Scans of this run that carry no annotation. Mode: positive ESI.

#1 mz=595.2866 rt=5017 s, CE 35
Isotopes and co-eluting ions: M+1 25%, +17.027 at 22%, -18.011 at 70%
Ion m/z  Abund
576.8481  100
528.3644  63
461.2552  46
567.5386  23
335.6945  23
313.3625  22
578.1511  18
476.6622  17
318.9302  10
217.9619  10
240.0121  9
226.1228  6
559.2681  5

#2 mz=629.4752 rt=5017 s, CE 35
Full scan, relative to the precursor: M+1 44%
Ion m/z  Abund
611.4921  100
537.4825  78
519.5478  61
501.4244  35
593.6057  26
381.2032  13
467.3970  12
515.5977  12
612.4044  12
437.3582  12
534.2286  11
449.4604  10
477.5333  10
392.9966  9
411.4785  9
350.2322  8
451.5526  8
575.3688  7
353.3981  7
355.2312  7
413.3541  6
481.6534  6
560.6254  6
527.2713  5
375.3752  5
349.4152  5
407.4594  5
463.6985  5

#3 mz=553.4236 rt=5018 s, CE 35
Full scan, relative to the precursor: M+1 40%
Ion m/z  Abund
536.5273  100
518.6293  93
517.5515  68
535.3812  66
377.4442  28
392.7372  26
541.3655  19
481.5882  16
466.5500  16
500.5952  15
367.3963  15
411.4393  14
467.3992  14
266.2811  12
498.8040  12
485.3832  11
409.3936  11
309.1584  10
221.1409  10
300.2019  10
315.0474  10
288.9069  10
253.1270  9
437.3721  9
472.2106  8
251.2129  8
412.5063  8
415.4166  7

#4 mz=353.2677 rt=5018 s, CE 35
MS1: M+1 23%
Ion m/z  Abund
262.3196  100
244.2037  48
336.2691  41
264.2392  11
243.2623  9
312.9914  9
331.3628  5
173.2139  5
120.9833  4
133.0187  4
256.2680  4
295.1887  3
318.3833  3
164.1200  3
231.0915  2
153.8131  2
136.1058  2
285.1516  2
205.1772  2
113.1111  2
125.9443  2
246.2233  2
186.9721  2
240.1247  2
238.0853  2
253.1855  2
252.0734  2
152.9827  2

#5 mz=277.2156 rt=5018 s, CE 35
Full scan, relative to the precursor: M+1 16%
Ion m/z  Abund
260.3143  100
242.0969  95
150.1020  49
163.0908  49
236.2031  43
196.0850  35
214.1223  34
135.9994  34
178.1325  33
135.0934  32
232.1454  30
261.2734  24
121.0683  23
186.0320  15
204.2258  15
200.0511  15
218.1357  14
164.1154  14
181.9352  14
149.0592  14
208.1656  13
168.1259  13
213.1707  12
175.0841  10
207.1721  10
106.9953  10
190.1354  9
193.0913  9

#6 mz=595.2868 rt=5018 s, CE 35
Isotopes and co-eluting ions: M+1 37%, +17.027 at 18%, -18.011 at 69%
Ion m/z  Abund
576.3008  100
451.5067  62
577.3742  60
336.1874  35
317.1422  32
475.4819  26
355.1348  25
335.3808  24
243.0960  22
241.1928  22
387.3738  20
283.3232  19
413.1570  18
535.4337  16
510.5068  16
483.6813  11

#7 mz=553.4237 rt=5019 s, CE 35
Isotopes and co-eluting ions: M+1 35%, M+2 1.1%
Ion m/z  Abund
535.5043  100
536.4930  76
518.4156  48
517.4763  47
483.4930  15
478.9327  13
460.1572  8
497.5171  7
433.2193  7
397.7440  6
443.5426  6
347.3748  5
197.0556  5
411.4890  5
475.5739  5
341.3652  5
356.3319  5
379.3126  5
422.5078  4
498.5445  4
237.1167  4
265.3144  4
425.5027  4
410.3973  4
500.7044  4
382.1700  4
447.4750  4
366.3943  4

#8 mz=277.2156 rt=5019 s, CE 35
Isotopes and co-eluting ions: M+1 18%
Ion m/z  Abund
260.1659  100
242.1705  67
150.1714  61
208.0378  33
136.0334  31
149.1927  28
164.2037  23
196.2276  23
261.1801  22
195.1170  19
186.2403  17
182.0489  17
222.2637  16
232.1834  14
162.1470  14
135.1713  13
122.1294  11
173.1548  11
214.2453  10
153.9432  10
194.0199  10
236.1880  10
235.0572  9
230.8624  8
93.8831  8
145.9780  7
160.9988  7
193.0941  6

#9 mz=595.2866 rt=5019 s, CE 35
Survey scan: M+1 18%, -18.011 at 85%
Ion m/z  Abund
576.4070  100
538.0298  80
577.6664  50
553.6479  42
226.0049  28
471.4079  27
321.2618  26
292.2154  26
578.5712  25
531.2289  19
397.4113  19
213.9545  18
235.0687  18
517.0782  17
301.2068  14
558.9254  6

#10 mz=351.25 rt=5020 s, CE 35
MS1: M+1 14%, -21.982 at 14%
Ion m/z  Abund
259.2753  100
241.2648  42
333.1809  29
231.0877  27
161.1575  22
295.2738  17
175.1617  16
315.1225  13
108.9931  11
243.1287  10
198.8392  9
130.9702  8
149.0397  8
159.1311  7
275.2601  7
235.2259  6
147.1809  6
167.2147  6
155.0633  5
305.1833  5
229.0716  4
221.2504  4
233.0355  4
201.2144  3
225.1547  3
173.0904  3
140.9016  3
219.2056  3

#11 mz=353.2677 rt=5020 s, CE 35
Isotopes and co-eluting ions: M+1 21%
Ion m/z  Abund
262.3268  100
336.3663  67
244.2286  49
243.2464  10
264.2892  9
313.2194  8
284.2926  7
295.2390  4
172.9931  4
181.1484  3
245.8910  3
127.1008  3
187.9572  3
205.0099  3
231.0771  3
337.2066  3
177.0623  3
257.8979  3
318.3735  3
286.0782  3
175.1351  2
263.0773  2
288.2631  2
274.1799  2
198.1855  2
277.3364  2
194.2018  2
241.2668  2

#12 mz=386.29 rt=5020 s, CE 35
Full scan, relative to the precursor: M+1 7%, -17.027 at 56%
Ion m/z  Abund
351.0734  100
207.9540  16
369.3154  15
345.3834  8
272.1342  7
241.1963  7
249.1920  4
288.0894  3
267.0586  3
333.0439  3

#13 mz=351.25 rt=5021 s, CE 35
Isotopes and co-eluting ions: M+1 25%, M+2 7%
Ion m/z  Abund
259.2567  100
277.2557  94
241.1517  44
333.2838  32
147.1681  19
161.0760  14
132.9961  12
173.0654  9
158.9679  8
261.1272  7
177.1156  7
131.9976  5
170.9727  5
180.9577  5
281.2722  4
269.0227  4
221.1820  4
191.9329  3
315.2488  3
275.1927  3
239.0208  2
296.7967  2
209.1458  2
307.2942  1
137.0257  1
162.8642  1

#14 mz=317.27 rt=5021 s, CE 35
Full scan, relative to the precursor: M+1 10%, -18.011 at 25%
Ion m/z  Abund
281.0688  100
297.1764  87
299.2270  78
308.2259  51
196.8775  26
275.2912  18
188.9135  11
233.1069  8

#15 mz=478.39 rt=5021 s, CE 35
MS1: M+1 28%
Ion m/z  Abund
337.3509  100
460.3674  56
373.8341  35
321.2733  22
348.8994  20
419.4862  20
298.2123  18
186.8782  13
408.2931  11
348.1249  11
341.2589  10
175.1871  9
469.3590  7
461.4263  5
226.9049  4
420.2651  3

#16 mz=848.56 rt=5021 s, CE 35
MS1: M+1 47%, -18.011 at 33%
Ion m/z  Abund
687.0233  100
707.3155  96
555.4917  66
682.1567  53
771.1113  19
761.7840  13

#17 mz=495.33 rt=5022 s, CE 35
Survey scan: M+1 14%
Ion m/z  Abund
477.4980  100
476.5710  34
184.0143  31
247.2840  3
453.9985  2
417.6864  1

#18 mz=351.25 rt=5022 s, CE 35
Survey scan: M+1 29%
Ion m/z  Abund
259.3080  100
277.2957  61
241.2095  46
333.3461  29
295.2239  10
221.0287  9
158.9907  8
175.1327  8
275.0841  7
315.3394  7
231.2343  6
161.0873  5
149.1645  5
223.0568  4
170.8256  4
118.9502  4
278.2629  3
185.1734  3
237.0299  3
217.2383  3
147.0885  3
157.1610  3
130.9795  3
151.0547  3
297.2957  2
192.9011  2
282.2732  2
188.9100  2

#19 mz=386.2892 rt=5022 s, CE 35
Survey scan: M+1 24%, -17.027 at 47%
Ion m/z  Abund
351.3649  100
368.4014  18
322.3913  10
369.1368  9
259.1762  8
309.3027  5
138.0857  3
275.3133  3
313.1411  3
248.7629  3
235.1012  3
206.0379  2
186.7741  2
340.0956  2
337.3018  1
371.4160  1
358.2950  1

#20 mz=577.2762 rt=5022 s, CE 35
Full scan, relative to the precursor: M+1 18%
Ion m/z  Abund
568.5090  100
415.3867  74
559.2955  49
486.7270  48
261.2074  44
335.2908  37
503.1434  15

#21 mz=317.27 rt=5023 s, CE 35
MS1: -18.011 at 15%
Ion m/z  Abund
299.0720  100
257.1724  32
289.1671  17
191.1705  12
221.0946  10
150.9712  9
128.0401  3

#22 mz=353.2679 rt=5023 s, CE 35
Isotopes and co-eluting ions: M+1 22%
Ion m/z  Abund
261.2452  100
243.2606  34
335.3425  34
263.2429  11
317.2984  6
177.1433  4
279.3250  3
277.1034  3
245.1101  3
148.9526  3
215.1461  3
187.1582  2
163.0986  2
178.9835  2
311.2909  2
283.0396  2
270.9716  2
151.0013  2
146.8659  1
165.1907  1
233.2716  1

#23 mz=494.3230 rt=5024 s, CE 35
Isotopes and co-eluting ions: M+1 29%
Ion m/z  Abund
477.3900  100
476.3382  53
184.0326  17
184.9605  3
435.4901  3
449.2007  3
381.3689  2
312.3380  1
198.1663  1

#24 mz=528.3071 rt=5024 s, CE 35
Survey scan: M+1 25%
Ion m/z  Abund
387.4136  100
510.2693  13
386.2325  2
511.1454  2
447.4962  1

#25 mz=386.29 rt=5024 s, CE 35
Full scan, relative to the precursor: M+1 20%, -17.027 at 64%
Ion m/z  Abund
351.1891  100
368.3568  29
369.3094  22
333.3434  20
249.0013  5
137.1132  5
230.9232  4
377.3636  4
345.0501  3
351.8570  3
267.0664  3
313.9714  3
294.7648  1

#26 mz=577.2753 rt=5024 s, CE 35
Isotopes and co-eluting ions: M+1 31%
Ion m/z  Abund
559.2547  100
317.3649  79
371.1829  60
334.9377  50
423.2038  32
477.6810  29
560.9042  19
261.3109  18
541.4797  17
333.0085  16
363.3226  7
316.1060  7
389.0087  7
436.9000  6

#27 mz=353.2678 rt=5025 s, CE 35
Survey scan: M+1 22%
Ion m/z  Abund
261.3189  100
335.3934  41
243.1514  35
263.2419  15
317.3205  5
245.2706  3
279.0319  3
163.1327  3
297.2288  3
187.0881  2
176.9104  2
121.0052  2
161.1202  2
147.1698  2
219.2719  2
149.0344  2
137.0755  1
191.0302  1
180.9272  1
271.0453  1

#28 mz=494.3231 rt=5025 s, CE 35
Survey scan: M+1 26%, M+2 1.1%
Ion m/z  Abund
477.4772  100
476.3669  21
184.0064  6
358.6793  3
453.9076  3
463.3960  3
435.7517  2
185.2343  1

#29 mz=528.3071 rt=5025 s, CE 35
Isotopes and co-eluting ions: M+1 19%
Ion m/z  Abund
387.2877  100
509.9380  12
510.5483  5
387.9058  2
356.1268  2
467.4412  2
420.4348  1
487.0617  1

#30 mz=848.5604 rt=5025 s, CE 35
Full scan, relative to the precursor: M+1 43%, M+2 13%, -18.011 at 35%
Ion m/z  Abund
794.7776  100
830.2932  35
375.3552  26
811.8770  21

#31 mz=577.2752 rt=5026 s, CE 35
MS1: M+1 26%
Ion m/z  Abund
559.3278  100
335.3914  97
317.2128  23
568.8419  15
423.2070  13
385.1642  11
415.3509  9
522.1378  8
470.9952  8
341.1658  8
541.6691  7
502.9942  7
531.0390  6
390.8814  6
365.3739  6
433.3628  5
333.8962  5
483.2458  4
429.2685  4
503.9321  3
279.2593  3
405.2174  3
495.5983  3
412.1221  3
517.0510  3
407.3251  3
360.3039  3
558.3417  2

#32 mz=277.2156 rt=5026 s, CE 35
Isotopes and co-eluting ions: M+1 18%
Ion m/z  Abund
149.0621  100
135.0379  97
259.3007  93
241.2438  79
195.1661  57
163.1469  55
231.0947  29
175.2093  27
221.1441  21
121.0663  21
166.9832  21
177.0432  20
159.0714  19
193.1078  19
235.2303  18
207.1781  15
181.1779  14
185.1957  13
91.0517  10
217.0879  8
213.1990  8
161.1702  7
82.9085  6
119.0128  5
133.0316  5
92.9631  5
173.1803  5
203.1148  5

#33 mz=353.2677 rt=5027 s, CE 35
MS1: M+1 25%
Ion m/z  Abund
261.2097  100
335.2982  44
243.2704  28
263.2794  9
317.3774  6
163.1425  4
177.1717  3
279.1489  3
149.1638  2
259.2885  2
173.1030  2
187.1345  2
311.1509  2
179.2304  2
147.0493  2
151.1420  1
122.9352  1
297.0977  1
215.0484  1
189.1390  1
109.0130  1
175.2215  1
233.2093  1
190.9958  1

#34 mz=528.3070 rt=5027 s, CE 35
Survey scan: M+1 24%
Ion m/z  Abund
387.3845  100
510.1588  11

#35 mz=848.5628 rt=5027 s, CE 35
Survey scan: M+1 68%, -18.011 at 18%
Ion m/z  Abund
830.7271  100
812.1921  93
828.1411  35
829.6370  20
685.0511  17
812.8479  15
833.3224  11

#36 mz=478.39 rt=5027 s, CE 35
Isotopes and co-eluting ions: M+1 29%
Ion m/z  Abund
460.4373  100
337.3910  59
321.3134  37
350.0750  26
389.4317  25
163.2145  21
191.1195  19
263.2473  18
186.9632  18
154.9425  14
202.9332  14
418.3012  13
305.9352  12
363.2927  11
299.3065  9
173.1658  8
429.1555  6
419.4527  4
300.1379  4
339.0757  4
180.1399  3

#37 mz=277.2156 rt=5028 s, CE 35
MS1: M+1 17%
Ion m/z  Abund
259.2756  100
135.1483  83
149.0405  82
241.2572  70
163.1101  58
195.1061  43
231.1824  39
235.2722  34
120.8710  29
217.1979  28
221.1361  28
207.1223  27
167.1693  27
107.0792  24
181.0287  23
185.1272  19
159.0716  19
175.1102  18
209.1617  16
153.1574  16
145.0750  13
199.0024  13
173.0688  12
146.8309  11
176.9850  9
213.0966  9
108.9723  8
95.0536  8

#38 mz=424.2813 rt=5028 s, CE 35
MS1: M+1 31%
Ion m/z  Abund
407.3163  100
406.3039  51
381.0040  2
382.0526  2
351.1518  2
137.0402  1
312.2372  1

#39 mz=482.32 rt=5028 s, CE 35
Ion m/z  Abund
256.8220  100
382.1846  79
411.3936  75
336.4916  47
386.6154  41

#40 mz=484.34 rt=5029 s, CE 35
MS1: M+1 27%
Ion m/z  Abund
466.3836  100
448.8671  59
465.6658  47
467.4523  42
447.4698  33
475.4978  21
424.1773  19
353.2021  19
351.9244  18
364.6750  18
368.4154  16
334.2853  15
439.5276  15
378.2002  14
409.2655  12
320.3320  12
293.8961  11
462.8022  11
156.8345  9
369.1424  8
442.2686  8
435.4663  8
357.3761  8
340.2623  7
449.5234  7
452.1823  7
266.0562  6
464.2899  6

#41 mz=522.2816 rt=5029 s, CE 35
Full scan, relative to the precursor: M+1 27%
Ion m/z  Abund
505.2913  100
337.1921  64
253.1730  25
351.3845  10
451.0814  7
487.5724  5
303.3745  2

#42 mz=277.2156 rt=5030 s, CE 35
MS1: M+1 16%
Ion m/z  Abund
149.1203  100
259.1975  82
135.0629  51
241.1901  50
221.1322  42
163.0195  41
207.1623  33
235.2135  33
120.9618  27
195.1263  22
231.1175  20
161.0870  19
159.1029  16
181.0005  16
203.1475  15
107.0144  14
189.1527  11
177.0024  10
185.1105  9
146.9996  9
133.0758  9
217.1331  9
175.0358  8
92.9891  7
143.1211  7
166.9865  7
209.0814  7
171.1690  7

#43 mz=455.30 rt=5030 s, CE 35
Ion m/z  Abund
314.3686  100
313.3308  80
436.3635  8
437.3777  6
409.2818  4
395.4184  3
391.1673  3
373.2512  3
381.0257  3
419.1575  1

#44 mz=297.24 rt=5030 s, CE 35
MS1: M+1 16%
Ion m/z  Abund
279.1616  100
239.1729  8
210.9930  3
182.9572  3
223.1271  3
113.0086  2
221.1031  2
203.2224  2
171.0241  2
178.9752  2
253.1692  2
169.0770  2
185.1491  1
261.3258  1
193.2138  1
235.2248  1
127.0544  1
157.0155  1
257.0027  1
118.9099  1
181.2087  1

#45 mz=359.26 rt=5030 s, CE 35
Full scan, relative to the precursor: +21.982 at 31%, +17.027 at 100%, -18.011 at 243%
Ion m/z  Abund
341.2973  100
265.2455  16
251.1702  13
324.0630  7
328.0609  4
294.9871  3
285.0256  3
187.0137  3
323.0132  2
327.3414  2
205.2141  2
342.2035  2
190.9364  2
315.3799  2
289.1693  2
207.8494  2
258.9494  1
133.9059  1
121.1389  1

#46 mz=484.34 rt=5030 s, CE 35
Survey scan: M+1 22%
Ion m/z  Abund
423.0666  100
465.9601  89
443.0034  85
300.2806  76
469.3193  68
341.2766  67
414.1864  39
231.2238  38
431.0789  30
241.2161  29
424.2862  29
466.7239  25
441.4343  25
438.1669  15
467.5314  10

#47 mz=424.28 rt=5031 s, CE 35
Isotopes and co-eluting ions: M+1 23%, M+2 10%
Ion m/z  Abund
406.3496  100
252.2801  5
381.3325  3
350.1737  2

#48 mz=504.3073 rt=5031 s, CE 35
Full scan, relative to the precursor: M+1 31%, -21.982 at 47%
Ion m/z  Abund
363.2869  100
486.1413  10
446.2468  1

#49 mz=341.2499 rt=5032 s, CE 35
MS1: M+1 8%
Ion m/z  Abund
323.2525  100
247.0208  3
135.1449  3
216.9059  3
151.0520  2
231.1094  2
159.0302  2
229.0679  2
143.1570  1
245.0513  1
205.0478  1
220.9891  1
156.8974  1
269.2603  1

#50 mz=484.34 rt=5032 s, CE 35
Ion m/z  Abund
466.3794  100
425.5012  75
424.3391  59
353.4048  35
393.1873  32
357.2302  31
295.9941  30
440.3876  26
417.3146  24
475.1071  24
449.2545  22
415.2905  19
344.7995  18
234.0723  18
237.8746  15
452.7201  15
441.3537  13
379.3665  12
431.4512  12
448.3049  10
435.1341  8
438.5091  8
434.3842  8
439.2696  7
371.3129  7
409.1521  6
142.0388  5
200.8033  5

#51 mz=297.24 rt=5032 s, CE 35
Ion m/z  Abund
279.1745  100
239.2805  10
197.0321  6
261.2073  5
237.1613  3
211.1283  3
221.2532  3
256.9986  3
138.9028  2
251.2339  2
280.2773  2
182.9878  2
219.1720  2
255.2189  2
225.1049  2
153.0411  2
108.8495  2
223.2035  2
175.1806  2
170.9118  1
122.9241  1
232.9663  1
269.0291  1
125.0653  1

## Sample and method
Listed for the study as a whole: food metagenome, blank sample
Mass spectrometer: LTQ-FT (Thermo Fisher Scientific)
Sample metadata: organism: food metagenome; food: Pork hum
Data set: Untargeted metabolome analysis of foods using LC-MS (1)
